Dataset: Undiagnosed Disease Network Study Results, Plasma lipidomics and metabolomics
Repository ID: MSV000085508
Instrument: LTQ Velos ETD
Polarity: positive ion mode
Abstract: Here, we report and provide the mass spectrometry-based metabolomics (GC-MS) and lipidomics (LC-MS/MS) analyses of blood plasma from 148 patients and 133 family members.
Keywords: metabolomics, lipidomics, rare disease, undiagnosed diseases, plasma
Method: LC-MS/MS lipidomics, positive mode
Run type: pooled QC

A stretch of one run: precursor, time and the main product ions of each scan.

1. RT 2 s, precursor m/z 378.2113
above 30% of base peak: 97.048 99.056 101.016 111.121 113.060 115.069 141.098 157.102 248.224 343.197 360.305 361.242
10-30%: 123.135 125.102 131.134 137.143 139.015 171.032 231.139 290.262 318.364 342.278 359.655
below 10%: 121.121 132.152 142.037 316.295 332.286

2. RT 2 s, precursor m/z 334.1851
above 30% of base peak: 316.256 317.123
10-30%: 96.980 99.133 101.093 109.081 113.041 115.128 123.114 157.139 167.018 169.079 171.224 215.188 257.075 274.186 299.221
below 10%: 111.067 131.044 139.122 141.127 149.156 183.228 185.030 218.988 259.174 289.292 306.247

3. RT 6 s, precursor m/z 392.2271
above 30% of base peak: 357.231 374.208 375.146
10-30%: 97.052 99.049 113.014 115.145 123.093 127.053 157.100 169.050 171.120 262.166 329.233
below 10%: 101.091 109.022 111.111 125.055 139.078 141.159 148.990 150.012 153.091 280.144 332.213 341.227 350.197 355.983

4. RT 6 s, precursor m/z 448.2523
above 30% of base peak: 318.216 431.242
10-30%: 97.086 99.052 113.037 115.138 123.085 157.021 169.096 204.006 371.233 413.136 430.126
below 10%: 101.129 109.147 111.139 125.056 137.055 139.028 141.128 181.235 187.141 301.138 381.237 385.206 388.189 395.220 403.347

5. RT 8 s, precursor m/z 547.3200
above 30% of base peak: 417.262 427.111 528.644 529.457 530.277
10-30%: 267.100 271.220 285.033 319.099 329.103 345.053 357.079 401.298 405.227 443.071 449.118 459.251 469.939 471.121 473.176 487.164 489.359 503.446 511.224 512.234 541.688
below 10%: 415.256 485.478

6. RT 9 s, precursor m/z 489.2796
above 30% of base peak: 401.219 471.260 472.259 480.921
10-30%: 211.036 255.153 268.964 299.135 341.255 359.181 369.346 391.106 427.089 429.303 431.264 443.438 445.275 453.370 454.352
below 10%: 209.110 227.116 368.708 373.241 377.213 384.236 385.321 412.370 415.062

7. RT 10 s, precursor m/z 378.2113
above 30% of base peak: 97.034 99.120 113.147 115.115 123.049 157.074 248.220 360.262 361.151
10-30%: 85.117 101.052 125.118 141.113 142.126 171.098 318.267 333.292 343.199 363.256
below 10%: 109.136 136.941 139.062 159.165 231.137 311.304 321.203 327.325 332.347

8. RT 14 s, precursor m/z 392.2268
above 30% of base peak: 357.217 374.257 375.157
10-30%: 99.083 101.092 111.099 113.037 115.035 123.159 125.048 149.006 157.139 262.231 280.181 329.082 341.240
below 10%: 95.126 139.138 141.121 153.076 169.091 171.079 315.186 317.018 318.219 332.257 334.128 356.224

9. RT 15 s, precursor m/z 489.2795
above 30% of base peak: 471.280 472.272 480.791
10-30%: 359.202 369.357 383.342 401.290 429.353 431.367 454.373
below 10%: 242.983 271.033 283.262 285.165 297.224 299.215 301.272 341.851 357.141 361.146 391.029 415.343 417.189 426.305 444.761 445.400 453.342 481.400

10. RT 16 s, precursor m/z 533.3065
above 30% of base peak: 403.218 473.130 515.313 516.265 524.729
10-30%: 197.027 244.844 343.255 413.138 435.030 445.223 456.280 459.260 471.393 475.200 489.226 497.374 498.337 522.041
below 10%: 123.087 195.144 255.061 329.114 347.102 359.269 401.230 419.215 527.440

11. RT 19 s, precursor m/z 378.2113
above 30% of base peak: 97.077 99.041 113.025 115.068 141.057 157.091 248.259 360.168 361.221
10-30%: 95.046 109.078 123.075 139.164 142.164 231.157 342.345 343.196
below 10%: 85.091 125.104 127.083 131.084 137.149 171.144 220.091 301.242 304.207 318.205 332.252

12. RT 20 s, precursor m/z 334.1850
above 30% of base peak: 316.251 317.205
10-30%: 97.078 99.094 101.108 109.073 111.114 113.018 115.078 141.133 149.145 157.011 169.109 171.167 215.182 257.120 299.204
below 10%: 95.104 123.160 125.071 131.134 143.069 155.192 167.149 204.158 225.223 289.323 298.318

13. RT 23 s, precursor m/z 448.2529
above 30% of base peak: 169.075 318.242 430.464 431.241
10-30%: 99.050 109.085 111.099 113.074 115.059 123.092 141.153 157.179 204.213 371.137 413.191
below 10%: 101.111 127.116 137.108 155.083 167.191 185.233 187.140 227.170 229.043 301.168 385.342 388.206 403.260

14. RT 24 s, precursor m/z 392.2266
above 30% of base peak: 157.139 357.217 374.292 375.224
10-30%: 97.034 99.085 111.078 113.003 115.076 123.117 149.102 154.985 262.083 356.283
below 10%: 109.145 127.172 131.108 137.007 153.184 169.127 171.184 280.180 315.140 329.213 332.239 341.286 347.079 373.311

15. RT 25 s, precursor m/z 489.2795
above 30% of base peak: 471.202 472.207 480.766
10-30%: 357.217 359.198 401.231 415.221 429.244 445.288 453.366 454.285
below 10%: 123.070 183.134 255.164 267.207 269.070 283.020 285.125 299.258 315.210 369.202 373.218 391.067 412.417 426.417 431.301 443.061 444.129

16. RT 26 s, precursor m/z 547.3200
above 30% of base peak: 417.300 487.257 503.424 512.393 528.723 529.425 530.362
10-30%: 168.980 305.207 327.203 357.348 359.225 371.252 387.309 419.151 427.104 433.257 443.273 447.235 449.183 458.991 471.320 473.373 489.344 511.281 515.427 532.592 538.694

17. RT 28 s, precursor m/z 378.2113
above 30% of base peak: 97.133 99.037 113.049 115.054 123.047 141.182 157.004 248.253 360.297 361.230
10-30%: 153.068 159.047 171.106 231.136 318.230 332.244 333.134 343.311
below 10%: 85.066 121.066 124.131 125.126 142.154 155.120 185.224 267.286 301.293 325.266

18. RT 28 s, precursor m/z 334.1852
above 30% of base peak: 157.131 171.167 316.188 317.265
10-30%: 97.120 109.121 113.105 123.130 149.082 169.140 187.082 274.212 299.165
below 10%: 127.128 139.145 141.060 159.120 167.177 204.165 215.143 225.121 234.245 257.163 259.188 271.117 288.237 298.261 306.274

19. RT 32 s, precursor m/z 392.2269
above 30% of base peak: 357.182 374.227 375.133
10-30%: 97.123 99.008 113.087 149.017 157.045 280.106 329.227 332.130
below 10%: 101.024 107.131 110.994 115.143 122.995 125.126 127.069 139.053 171.097 181.196 243.222 262.156 315.093 317.152 325.147 341.191 346.065

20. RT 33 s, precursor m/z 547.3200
above 30% of base peak: 417.174 489.229 512.157 529.368 530.250
10-30%: 123.079 245.132 287.123 343.240 427.165 449.022 459.173 470.321 473.222 487.195 501.398 503.384 528.701
below 10%: 153.121 210.918 269.177 359.192 385.265 398.474 415.407 447.232 471.229 485.246

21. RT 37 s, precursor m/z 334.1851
above 30% of base peak: 97.088 316.300 317.205
10-30%: 99.075 101.076 109.091 113.120 115.115 123.122 141.029 149.101 157.130 167.133 169.145 171.161 204.139 215.204 257.127 271.249 274.276 299.278
below 10%: 95.121 125.121 137.110 155.167 259.205 276.086 289.124

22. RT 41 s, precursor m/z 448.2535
above 30% of base peak: 318.161 431.202
10-30%: 97.077 113.092 115.058 122.963 141.124 157.176 169.037 371.336 413.250 430.250
below 10%: 101.085 125.118 137.079 187.157 204.113 229.101 243.058 301.149 373.128 381.312 385.183 395.217 397.337 403.289 429.229 432.129

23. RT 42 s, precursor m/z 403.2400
above 30% of base peak: 385.260 386.221
10-30%: 271.178 283.213 329.198 343.276 345.277 358.300 359.173 367.343 384.131
below 10%: 123.065 193.182 197.135 273.208 298.215 305.050 307.215 315.161 326.210 339.141 340.219 341.264 357.430 361.281 368.203 369.234 374.941

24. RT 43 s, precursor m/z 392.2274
above 30% of base peak: 99.098 357.247 374.143 375.177
10-30%: 97.090 109.144 113.089 115.115 157.103
below 10%: 101.135 111.117 123.129 125.142 127.067 141.152 149.093 150.132 167.202 169.146 171.125 227.146 262.243 280.180 329.293 332.236 341.240 347.231 356.374

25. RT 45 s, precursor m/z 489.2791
above 30% of base peak: 471.306 472.351 480.770
10-30%: 255.034 299.272 359.297 369.129 391.050 401.365 412.261 427.283 429.213 431.254 445.385 453.327 454.241 470.664
below 10%: 182.968 269.032 271.042 283.174 297.234 327.141 357.210 389.236 415.293 430.318 444.462

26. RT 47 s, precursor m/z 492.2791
above 30% of base peak: 362.290 432.249 457.302 474.432 475.239
10-30%: 111.111 113.056 123.087 157.094 180.997 236.158 248.106 415.285 456.449
below 10%: 115.045 125.078 139.116 153.013 169.091 229.217 287.217 378.249 404.471 425.186 439.203 441.281 446.456 483.383

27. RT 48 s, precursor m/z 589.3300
above 30% of base peak: 459.313 554.316 571.296 572.355
10-30%: 251.196 257.172 269.058 273.050 289.175 311.170 329.250 345.328 357.018 385.183 397.328 399.141 401.332 403.372 457.363 469.305 475.295 491.064 501.266 513.415 529.378 531.317 545.419 580.718

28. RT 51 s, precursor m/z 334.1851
above 30% of base peak: 97.064 115.128 169.068 316.184 317.136
10-30%: 99.137 101.111 109.128 113.127 123.053 131.134 141.063 149.100 157.124 167.133 171.117 215.189 299.279
below 10%: 111.119 183.138 204.063 225.130 259.145 271.146 274.285 289.206 292.169 306.206

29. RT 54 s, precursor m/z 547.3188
above 30% of base peak: 417.314 512.304 528.659 529.452 530.248
10-30%: 313.233 357.266 427.251 449.125 459.276 471.273 487.276 489.291 503.267 511.305
below 10%: 123.091 169.115 245.152 255.112 305.249 343.266 359.190 362.169 401.298 433.265 515.475 535.886 538.839

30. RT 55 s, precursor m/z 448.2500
above 30% of base peak: 318.202 431.229
10-30%: 97.080 99.065 109.081 111.130 113.061 115.090 123.135 157.173 169.077 371.151 413.248 430.404
below 10%: 101.060 125.141 139.163 141.083 155.161 165.166 171.201 187.180 204.207 301.120 381.220 385.238 397.291 403.284

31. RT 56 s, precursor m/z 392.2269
above 30% of base peak: 374.266 375.132
10-30%: 97.058 99.016 113.049 115.117 149.074 157.092 329.232 357.217
below 10%: 101.078 111.110 123.119 125.104 127.152 139.130 141.096 149.992 155.125 169.213 171.093 262.237 280.171 315.195 332.299 341.232 347.238 348.166

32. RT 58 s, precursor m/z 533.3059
above 30% of base peak: 403.261 473.204 515.322 516.339 524.906
10-30%: 329.249 343.170 413.239 435.219 445.423 457.345 459.341 471.363 475.346 498.363
below 10%: 269.138 271.265 285.231 289.198 327.105 331.361 360.267 429.277 443.343 456.367 489.483 497.368 521.947

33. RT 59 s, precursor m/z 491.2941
above 30% of base peak: 113.053 362.174 432.216 457.278 474.398 475.187
10-30%: 99.010 111.063 115.076 123.083 139.045 141.092 155.048 157.049 171.067 248.102 319.194 345.279 404.205 415.238 417.230 441.256 473.426
below 10%: 125.110 153.165 181.178 273.161 448.245

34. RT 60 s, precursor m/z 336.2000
above 30% of base peak: 318.248 319.204
10-30%: 97.135 115.143 123.108 222.195 278.261 290.254 300.292 301.216
below 10%: 99.061 113.076 130.982 138.160 157.138 169.117 177.146 178.162 179.184 203.206 204.231 240.303 246.061 273.276 274.291 276.266 292.249 294.025

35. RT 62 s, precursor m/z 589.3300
above 30% of base peak: 459.284 529.273 571.272 572.319
10-30%: 229.194 253.220 329.234 345.265 389.240 399.240 401.321 457.244 469.257 491.125 501.342 513.324 531.425 545.385 553.233 554.407
below 10%: 181.026 269.143 311.174 359.330 383.193 477.316 515.337 530.732

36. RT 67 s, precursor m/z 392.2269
above 30% of base peak: 374.206 375.164
10-30%: 97.119 99.082 111.033 113.125 115.048 148.987 157.073 357.207
below 10%: 101.074 109.098 123.063 127.108 139.103 171.163 219.108 262.145 269.047 280.183 304.263 329.236 331.272 332.238 334.205 341.172 356.125 373.225

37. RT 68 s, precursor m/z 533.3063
above 30% of base peak: 403.182 515.299 516.283 524.798
10-30%: 197.189 343.234 413.218 435.244 445.222 457.403 473.223 475.330 489.016 497.480 498.414
below 10%: 271.173 285.199 293.197 303.266 311.319 360.208 388.899 419.083 459.305 470.544 471.194 487.384 527.402

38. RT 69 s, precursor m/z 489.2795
above 30% of base peak: 471.224 472.295 480.811
10-30%: 359.253 401.344 429.226 431.238 453.243 454.312
below 10%: 123.137 181.070 250.278 297.117 314.806 317.224 333.199 357.287 361.235 369.279 385.253 413.315 417.218 443.305 444.288 445.121 447.234 477.822 483.555

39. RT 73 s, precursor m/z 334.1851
above 30% of base peak: 97.079 101.068 316.200 317.161
10-30%: 99.074 109.123 111.105 113.149 115.112 123.144 149.020 157.063 167.135 169.127 171.084 271.185 274.241 299.162
below 10%: 131.145 141.047 155.108 187.122 204.187 215.124 243.009 245.140 298.124 306.225

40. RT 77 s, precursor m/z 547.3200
above 30% of base peak: 417.229 487.284 528.769 529.564 530.354
10-30%: 123.128 374.281 427.231 447.419 449.152 459.325 470.279 471.362 489.409 501.452 503.454 512.373
below 10%: 245.185 284.999 308.957 343.244 345.351 359.243 443.350 485.431 502.824 511.330 538.890

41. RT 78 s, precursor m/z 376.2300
above 30% of base peak: 99.045 157.037 341.178 359.170
10-30%: 358.371 376.234
below 10%: 101.081 109.140 111.069 113.011 115.118 123.074 125.124 127.130 139.144 141.055 155.093 169.136 171.125 185.079 229.136 299.165 301.261 313.231 316.282 325.232 331.268 357.347

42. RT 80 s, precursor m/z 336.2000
above 30% of base peak: 318.207 319.134
10-30%: 101.099 115.085 248.275 276.151 278.243 301.182
below 10%: 99.027 111.066 113.102 127.120 131.095 137.128 141.180 157.074 164.132 178.112 185.059 187.182 204.065 206.203 222.284 274.329 285.138 290.226 293.164 300.143

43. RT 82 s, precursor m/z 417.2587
above 30% of base peak: 401.202
10-30%: 99.038 157.162 341.174 383.151 400.325
below 10%: 95.127 97.050 109.122 111.123 113.105 123.105 141.153 155.105 167.109 169.109 171.164 185.149 273.162 283.147 288.247 320.026 343.113 355.148 358.169 367.372 373.394 399.492

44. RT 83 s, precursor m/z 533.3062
above 30% of base peak: 403.211 473.303 475.361 515.373 516.336 524.744
10-30%: 327.291 343.332 345.204 363.219 413.250 435.197 445.286 456.339 489.524 497.409 498.291 514.560 521.984 525.406
below 10%: 197.157 287.211 331.212 360.291 457.376 459.295 470.378 487.432

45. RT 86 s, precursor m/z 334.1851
above 30% of base peak: 316.244 317.214
10-30%: 97.102 101.091 109.080 115.126 123.099 139.161 149.112 167.050 169.132 171.148
below 10%: 141.180 143.117 155.167 159.181 165.105 182.820 187.169 205.207 215.244 243.164 246.301 257.099 274.298 283.104 298.231 299.225

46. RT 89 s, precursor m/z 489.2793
above 30% of base peak: 471.232 472.250 480.803
10-30%: 255.169 283.094 357.178 359.119 369.152 391.177 401.297 429.251 431.259 443.216 445.265 453.298 454.204
below 10%: 123.089 169.083 183.056 245.164 299.084 341.300 411.409 412.306 413.333 426.069 438.419 444.213

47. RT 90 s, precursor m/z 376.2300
above 30% of base peak: 99.037 157.045 341.229 359.175
10-30%: 97.073 358.310
below 10%: 95.077 101.008 111.057 113.065 115.064 123.068 125.129 127.047 137.095 141.127 153.146 169.187 171.092 215.137 241.230 246.041 299.182 301.142 313.218 316.124 325.090 357.426

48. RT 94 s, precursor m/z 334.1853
above 30% of base peak: 316.155 317.228
10-30%: 99.046 101.078 109.149 111.033 113.134 115.093 123.120 149.022 157.160 167.083 169.154 171.151 257.150 267.240 274.183 299.179
below 10%: 125.125 139.151 155.130 187.035 204.181 215.236 243.184 271.159 288.347 306.232

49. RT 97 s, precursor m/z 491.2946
above 30% of base peak: 362.226 432.252 474.423 475.190
10-30%: 111.118 113.081 123.166 125.093 137.131 141.051 156.999 248.179 457.220 473.344
below 10%: 139.136 155.078 167.106 171.105 181.147 211.131 236.243 404.229 415.338 417.289 429.424 439.244 456.017 483.940

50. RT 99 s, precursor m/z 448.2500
above 30% of base peak: 318.195 413.143 430.351 431.229
10-30%: 97.067 98.998 101.080 109.040 113.087 115.071 123.037 141.075 157.030 169.045 371.163
below 10%: 111.128 139.141 154.957 165.136 171.148 183.151 187.131 301.175 381.306 385.293 388.317 397.223 429.278

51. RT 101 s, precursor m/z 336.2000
above 30% of base peak: 318.173 319.171
10-30%: 113.017 123.109 276.296 300.182 301.204
below 10%: 97.108 99.056 101.040 115.070 131.072 137.128 141.058 164.208 179.225 206.242 218.248 222.246 235.126 248.280 258.182 261.190 269.155 277.325 285.106 290.326 293.288
